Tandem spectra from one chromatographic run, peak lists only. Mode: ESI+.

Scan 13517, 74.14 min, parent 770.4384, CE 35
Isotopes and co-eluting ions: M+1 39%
DOMINANT (30-100%) at m/z 761.3481	752.7154	751.5225	698.3736	666.0326	622.5121	615.3421	588.4231	566.5660.
INTERMEDIATE (10-30%) at m/z 754.3841	748.3034	733.8041	725.3211	713.6395	712.8147	695.4022	694.4401	669.6759	667.9460	650.6808	646.2254	616.8243	606.1786	600.5457	590.6633	554.1800	541.4791	503.8082	460.4005	449.7044	433.4598	415.4646	411.0953	374.4089	263.9345.
MINOR (0-10%) at m/z 325.2263.

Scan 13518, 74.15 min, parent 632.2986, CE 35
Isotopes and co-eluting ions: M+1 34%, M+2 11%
DOMINANT (30-100%) at m/z 485.2728	382.3147	295.1878.
INTERMEDIATE (10-30%) at m/z 557.3817	400.2161	356.3334.
MINOR (0-10%) at m/z 615.4167	614.4256	613.4011	600.7574	503.3828	429.1328	417.2726	401.3046	383.2402	375.3818	373.1610	349.2392	348.2641	335.1507	333.2556	326.2023	323.3761	307.2245	300.0258	293.2203	260.0995	220.0907	204.0081	192.0020.

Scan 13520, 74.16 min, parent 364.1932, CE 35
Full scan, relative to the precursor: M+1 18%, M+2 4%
DOMINANT (30-100%) at m/z 243.1547	122.0155.
INTERMEDIATE (10-30%) at m/z 346.3286	275.1476.

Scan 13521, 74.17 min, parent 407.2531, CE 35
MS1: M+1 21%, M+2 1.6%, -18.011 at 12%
DOMINANT (30-100%) at m/z 389.3279	320.2892.
INTERMEDIATE (10-30%) at m/z 375.3731	363.2523	345.2891.
MINOR (0-10%) at m/z 390.4221	372.3900	347.2738.

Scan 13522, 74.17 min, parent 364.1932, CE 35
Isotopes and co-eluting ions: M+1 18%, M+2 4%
DOMINANT (30-100%) at m/z 121.9370.
INTERMEDIATE (10-30%) at m/z 275.1519	243.1836.
MINOR (0-10%) at m/z 347.1806	346.2818	276.2021	244.1510	122.9964.

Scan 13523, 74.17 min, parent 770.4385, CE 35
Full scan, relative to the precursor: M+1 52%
DOMINANT (30-100%) at m/z 752.7686	751.9967	742.8393	726.6136	711.4379	696.9733	623.5204	588.5604	380.2235.
INTERMEDIATE (10-30%) at m/z 731.4158	725.8331	725.1758	710.3094	692.5023	680.2727	674.5938	639.6247	620.3521	617.4965	615.7107	610.3339	605.8928	573.5458	565.5621	557.5503	517.1889	478.4125	455.3804	425.2055	424.4716	413.8091	404.4437	389.6685	385.8154	345.1324	308.0298.

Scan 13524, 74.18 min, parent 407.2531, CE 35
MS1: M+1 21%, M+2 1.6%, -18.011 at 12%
DOMINANT (30-100%) at m/z 390.3567	389.2967	321.3500	320.2461.
INTERMEDIATE (10-30%) at m/z 391.3183	376.3759	375.2848	372.2375	364.4022	363.2962	347.2824	346.3217	345.2509	332.4117.
MINOR (0-10%) at m/z 373.2863	362.2161	358.3492	348.3282	331.3405	330.3157	329.2815	324.2701	303.3204	291.2081	289.1254	288.2723.

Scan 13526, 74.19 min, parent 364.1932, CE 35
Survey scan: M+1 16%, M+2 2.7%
DOMINANT (30-100%) at m/z 243.1858	121.9388.
INTERMEDIATE (10-30%) at m/z 275.2113.
MINOR (0-10%) at m/z 345.8026.

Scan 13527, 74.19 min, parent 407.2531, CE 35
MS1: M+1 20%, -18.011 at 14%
DOMINANT (30-100%) at m/z 389.3607	320.2479.
INTERMEDIATE (10-30%) at m/z 375.3651	363.3036	345.3218	331.3512.
MINOR (0-10%) at m/z 390.3219	372.4430	347.3634	288.2943.

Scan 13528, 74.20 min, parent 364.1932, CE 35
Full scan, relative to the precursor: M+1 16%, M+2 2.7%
DOMINANT (30-100%) at m/z 243.1264	121.9287.
INTERMEDIATE (10-30%) at m/z 275.1419.
MINOR (0-10%) at m/z 347.3541	346.2507	276.1748	244.2412	123.0247.

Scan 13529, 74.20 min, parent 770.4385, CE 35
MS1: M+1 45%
DOMINANT (30-100%) at m/z 753.5821	752.8701	752.2158	749.0089	746.8765	709.7560	696.4110	623.4008	584.4530.
INTERMEDIATE (10-30%) at m/z 738.4672	720.1419	698.6710	678.6295	640.9691	581.5342	575.4987	562.6221	561.8032	552.4182	548.8732	511.3799	493.5633	489.5054	431.6858	427.3970	412.4940	410.3609	395.4662	364.2943	361.7590	354.8740	354.2166	343.2606	314.1492	285.3450	239.0338.

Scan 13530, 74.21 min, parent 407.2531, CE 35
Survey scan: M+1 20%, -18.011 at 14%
DOMINANT (30-100%) at m/z 390.3615	389.2928	321.3287	320.2345.
INTERMEDIATE (10-30%) at m/z 391.3952	376.3018	375.2625	372.3211	364.3944	363.3462	346.3205	345.2814	332.2643.
MINOR (0-10%) at m/z 373.3676	358.3456	354.2207	348.3663	347.3216	331.3239	330.3640	328.3322	324.2897	303.2198	291.2809	289.3530	222.1736	205.2356.

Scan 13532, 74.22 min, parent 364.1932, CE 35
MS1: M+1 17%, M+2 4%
DOMINANT (30-100%) at m/z 243.1902	121.9287.
INTERMEDIATE (10-30%) at m/z 275.1458.
MINOR (0-10%) at m/z 346.2649	277.2294.

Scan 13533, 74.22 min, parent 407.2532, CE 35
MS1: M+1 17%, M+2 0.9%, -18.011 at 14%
DOMINANT (30-100%) at m/z 389.3357	320.2703.
INTERMEDIATE (10-30%) at m/z 375.3663	363.2910	345.2964	331.3329.
MINOR (0-10%) at m/z 390.3310	372.3060	347.3831	330.7054	288.2173.

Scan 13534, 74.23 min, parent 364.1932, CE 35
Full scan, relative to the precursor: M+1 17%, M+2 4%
DOMINANT (30-100%) at m/z 243.1387	121.9500.
INTERMEDIATE (10-30%) at m/z 275.1515.
MINOR (0-10%) at m/z 347.1200	346.2843	276.1576	244.1354	122.9731.

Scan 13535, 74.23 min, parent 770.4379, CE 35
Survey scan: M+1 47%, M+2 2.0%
DOMINANT (30-100%) at m/z 752.6360	751.9739	473.0741	346.1381.
INTERMEDIATE (10-30%) at m/z 761.3405	755.2679	738.4293	734.5063	732.6397	707.7463	706.5746	689.7012	680.7078	654.4254	653.2387	628.0075	623.4810	622.4150	606.0800	602.8073	565.4788	551.4694	550.4598	544.4690	467.4833	459.3362	437.1516	425.0795	409.3494	391.3903	385.1714	381.3284	331.2194.
MINOR (0-10%) at m/z 695.2803	641.4418	363.9761.

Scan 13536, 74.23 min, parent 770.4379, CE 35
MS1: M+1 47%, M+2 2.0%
DOMINANT (30-100%) at m/z 753.5017.
INTERMEDIATE (10-30%) at m/z 752.4540	748.8605	739.2587	727.6093	726.8322	665.7066	652.5220	649.7846	642.7708	632.4207	533.5615	465.3057	451.3033	355.4068.
MINOR (0-10%) at m/z 762.0913	757.5468	739.9594	736.7504	735.9822	724.9088	715.7111	712.5021	702.9105	698.4816	695.4475	659.2990	657.4268	653.6118	614.0157	572.7896	553.3600	550.4672	497.3514	481.0337	336.2384.

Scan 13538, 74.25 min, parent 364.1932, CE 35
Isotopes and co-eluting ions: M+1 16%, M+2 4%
DOMINANT (30-100%) at m/z 243.1363	121.9578.
INTERMEDIATE (10-30%) at m/z 275.1315.
MINOR (0-10%) at m/z 346.2944	320.2819	277.1323.

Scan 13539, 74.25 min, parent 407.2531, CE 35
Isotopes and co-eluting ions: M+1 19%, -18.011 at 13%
DOMINANT (30-100%) at m/z 389.3491	320.2747.
INTERMEDIATE (10-30%) at m/z 363.2908	345.4117	331.3960.
MINOR (0-10%) at m/z 390.3645	375.3718	372.2702.

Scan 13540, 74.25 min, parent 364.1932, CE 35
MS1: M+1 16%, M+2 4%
DOMINANT (30-100%) at m/z 121.9238.
INTERMEDIATE (10-30%) at m/z 275.1271	243.1193.
MINOR (0-10%) at m/z 347.1302	346.3050	276.1649	244.1978	122.9645.

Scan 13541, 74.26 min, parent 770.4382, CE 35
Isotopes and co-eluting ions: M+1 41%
DOMINANT (30-100%) at m/z 756.4307	753.6758	752.1012	720.5504	711.3629	710.5072	694.9545	683.3665	648.3879	636.6800	630.8068	623.6650	473.0316	383.3691	350.3340.
INTERMEDIATE (10-30%) at m/z 768.7557	752.8057	739.2858	733.9984	725.9981	717.6761	649.2969	628.9710	622.6749	611.2545	594.2991	566.2545	531.4274	526.2465	523.4095	444.4496	395.4105	364.3484	317.2134	294.1852	217.0940.

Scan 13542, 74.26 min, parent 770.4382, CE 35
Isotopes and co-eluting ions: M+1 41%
DOMINANT (30-100%) at m/z 753.1436	738.9900	708.9657	627.4445.
INTERMEDIATE (10-30%) at m/z 754.3224	749.6176	727.4589	712.2118	710.0300	707.9656	695.7990	683.5280	672.5847	669.3451	663.5801	659.7662	648.8462	639.0718	631.6279	625.6070	557.3911	543.5797	520.5453	513.1444	463.3900	435.4987	427.2822	423.4060	405.2761	401.4116	372.2535	368.2492	351.3786.
MINOR (0-10%) at m/z 665.5471	569.8693	555.3123.

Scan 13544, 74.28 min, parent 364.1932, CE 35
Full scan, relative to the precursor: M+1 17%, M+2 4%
DOMINANT (30-100%) at m/z 243.1983	121.9455.
INTERMEDIATE (10-30%) at m/z 346.2758	275.1467.
MINOR (0-10%) at m/z 320.3197	277.1977.

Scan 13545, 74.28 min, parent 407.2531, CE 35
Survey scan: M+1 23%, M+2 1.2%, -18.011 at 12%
DOMINANT (30-100%) at m/z 389.3567	320.2445.
INTERMEDIATE (10-30%) at m/z 375.3587	363.4109	345.3390	331.2838.
MINOR (0-10%) at m/z 390.4212	372.3864	288.2922.

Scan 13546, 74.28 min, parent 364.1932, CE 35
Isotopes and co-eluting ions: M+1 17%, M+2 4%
DOMINANT (30-100%) at m/z 121.9138.
INTERMEDIATE (10-30%) at m/z 275.1501	243.1089.
MINOR (0-10%) at m/z 347.2246	346.3217	277.1909	276.2122	244.1882	123.0050.

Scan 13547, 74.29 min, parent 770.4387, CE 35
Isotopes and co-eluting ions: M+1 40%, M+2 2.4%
DOMINANT (30-100%) at m/z 752.3781	751.5878	739.0805	734.3276	725.0332	677.8210	655.1097	623.4543	605.3087	597.3405	557.5784	527.0715	457.2269	428.4801	363.8104	363.2057	362.0417	320.0267.
INTERMEDIATE (10-30%) at m/z 753.5369	732.8798	726.6436	724.3576	722.8895	711.6253	706.7479	695.5457	687.6511	634.0717	613.3915	600.5444	541.5595	528.2047	412.4317	397.2104	307.3322	288.3087.

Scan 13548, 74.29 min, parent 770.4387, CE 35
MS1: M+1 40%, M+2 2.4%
DOMINANT (30-100%) at m/z 758.8140	753.2573	741.5241	739.5110	715.5334	711.7585	710.8277	346.9880.
INTERMEDIATE (10-30%) at m/z 753.9306	747.9810	726.4499	709.7786	708.0297	699.4503	694.3996	681.5044	679.2542	673.6108	666.2891	663.4850	651.5150	650.6963	644.2936	640.1931	636.4540	624.8550	611.5222	597.9101	587.4746	581.4759	566.2960	547.4855	481.6711	439.0162	407.1442	365.0412.

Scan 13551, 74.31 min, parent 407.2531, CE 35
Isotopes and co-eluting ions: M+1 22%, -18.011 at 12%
DOMINANT (30-100%) at m/z 389.3081	320.2673.
INTERMEDIATE (10-30%) at m/z 375.3379	363.3947	345.3271	331.3033.
MINOR (0-10%) at m/z 390.3370	372.4229.

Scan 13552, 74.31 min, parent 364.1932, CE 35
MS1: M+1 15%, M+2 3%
DOMINANT (30-100%) at m/z 243.1098	121.9269.
INTERMEDIATE (10-30%) at m/z 275.1370.
MINOR (0-10%) at m/z 347.2436	346.3254	276.1932	244.2213	122.9376.

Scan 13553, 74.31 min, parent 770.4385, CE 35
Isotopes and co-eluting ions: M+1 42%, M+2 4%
DOMINANT (30-100%) at m/z 752.6786	737.8911	723.9554	690.4207	650.1265	624.8102	623.4791	582.3044	363.8780.
INTERMEDIATE (10-30%) at m/z 753.8182	751.5489	747.2761	728.2822	710.5928	708.6038	696.7923	695.3882	692.4452	682.6895	674.8135	667.5894	657.4870	641.4955	637.3320	611.2313	605.6290	583.9881	579.6158	562.3090	542.5273	513.1748	490.5986	408.3765	346.9771.
MINOR (0-10%) at m/z 466.5641	293.3184.

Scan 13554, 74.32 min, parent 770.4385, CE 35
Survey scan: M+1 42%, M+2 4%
DOMINANT (30-100%) at m/z 754.7488	753.4415	742.3351	727.4883	706.5549	593.5287	583.4656.
INTERMEDIATE (10-30%) at m/z 747.6377	744.1054	741.0120	740.1721	734.0553	730.4109	724.9131	722.0471	717.3498	713.4618	681.7046	679.8511	672.4827	651.3671	646.0446	642.6991	641.2950	581.6493	552.2617	546.6231	513.4104	460.4730	451.2660	429.4274	398.3720	397.2852	389.3384	373.3826	261.1647.

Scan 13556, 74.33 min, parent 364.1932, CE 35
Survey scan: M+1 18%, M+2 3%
DOMINANT (30-100%) at m/z 243.1122	121.9418.
INTERMEDIATE (10-30%) at m/z 275.1337.
MINOR (0-10%) at m/z 347.0987	346.1403	320.1779	277.1860.

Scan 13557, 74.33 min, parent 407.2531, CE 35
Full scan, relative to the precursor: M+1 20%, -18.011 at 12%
DOMINANT (30-100%) at m/z 389.3210	320.3008.
INTERMEDIATE (10-30%) at m/z 375.3603	363.3402	345.4137	331.3021.
MINOR (0-10%) at m/z 390.4051	372.3623	288.1661.

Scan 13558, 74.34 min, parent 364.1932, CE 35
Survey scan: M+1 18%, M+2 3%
DOMINANT (30-100%) at m/z 121.9381.
INTERMEDIATE (10-30%) at m/z 275.1610	243.1036.
MINOR (0-10%) at m/z 347.1200	346.2604	277.2115	276.1936	244.1943	123.0436.

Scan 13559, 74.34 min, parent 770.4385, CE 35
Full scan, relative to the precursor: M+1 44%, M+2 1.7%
DOMINANT (30-100%) at m/z 752.4124	735.8870	734.3841	683.5536	623.5133	318.7339.
INTERMEDIATE (10-30%) at m/z 755.1967	751.8009	750.0043	748.0294	744.7090	730.8654	727.6475	726.6462	724.3529	709.2453	707.7358	705.3787	689.6109	642.7780	640.3839	615.6808	609.7181	596.0593	591.4228	565.2760	551.9105	542.2930	523.8017	517.8276	505.2121	486.7932	472.4338	391.2726	344.1908	310.3611.

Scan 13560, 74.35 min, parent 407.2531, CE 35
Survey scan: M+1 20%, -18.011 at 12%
DOMINANT (30-100%) at m/z 390.3002	389.3570	345.3265	321.2739	320.2757.
INTERMEDIATE (10-30%) at m/z 375.2881	372.3339	363.3635	346.3052	331.3209.
MINOR (0-10%) at m/z 391.2545	376.3776	373.2933	364.3552	358.2997	357.2674	347.3327	332.3313	330.3674	329.2770	328.3813	324.3769	303.3265	289.2494	288.3407	205.2060.

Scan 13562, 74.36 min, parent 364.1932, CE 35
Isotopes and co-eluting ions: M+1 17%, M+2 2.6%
DOMINANT (30-100%) at m/z 243.1353	121.9815.
INTERMEDIATE (10-30%) at m/z 275.2267.
MINOR (0-10%) at m/z 320.2542	277.1513.

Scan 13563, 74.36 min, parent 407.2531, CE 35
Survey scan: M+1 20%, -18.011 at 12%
DOMINANT (30-100%) at m/z 389.2957	320.2568.
INTERMEDIATE (10-30%) at m/z 375.3781	363.2846	345.2830	331.2804.
MINOR (0-10%) at m/z 390.2928	372.3362	347.4005	288.2319.

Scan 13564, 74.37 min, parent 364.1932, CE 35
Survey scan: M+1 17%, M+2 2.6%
DOMINANT (30-100%) at m/z 243.1446	121.9486.
INTERMEDIATE (10-30%) at m/z 275.1490.
MINOR (0-10%) at m/z 347.2926	346.2978	276.2110	244.1494	123.0130.

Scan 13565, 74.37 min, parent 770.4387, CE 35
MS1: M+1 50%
DOMINANT (30-100%) at m/z 752.3610	747.3194	737.7438	715.4028	695.7092	623.4329	539.7120	523.8164.
INTERMEDIATE (10-30%) at m/z 753.6812	751.5280	739.9755	734.6124	733.4302	727.7916	713.1052	712.3530	710.4001	650.0006	648.6694	639.8798	633.3924	630.6379	621.4769	620.5295	601.3331	592.6476	578.7219	566.5441	529.4111	528.3726	519.1588	471.7477	467.0118	363.9055	354.3717	256.8363.

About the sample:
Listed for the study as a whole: Petroselinum crispum, blank sample
MS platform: LTQ-FT (Thermo Fisher Scientific)
Sample: organism: Petroselinum crispum; cultivar: Paramount; treatment: cultivation shelf grown
Study: LC-MS analysis of parsley
Repository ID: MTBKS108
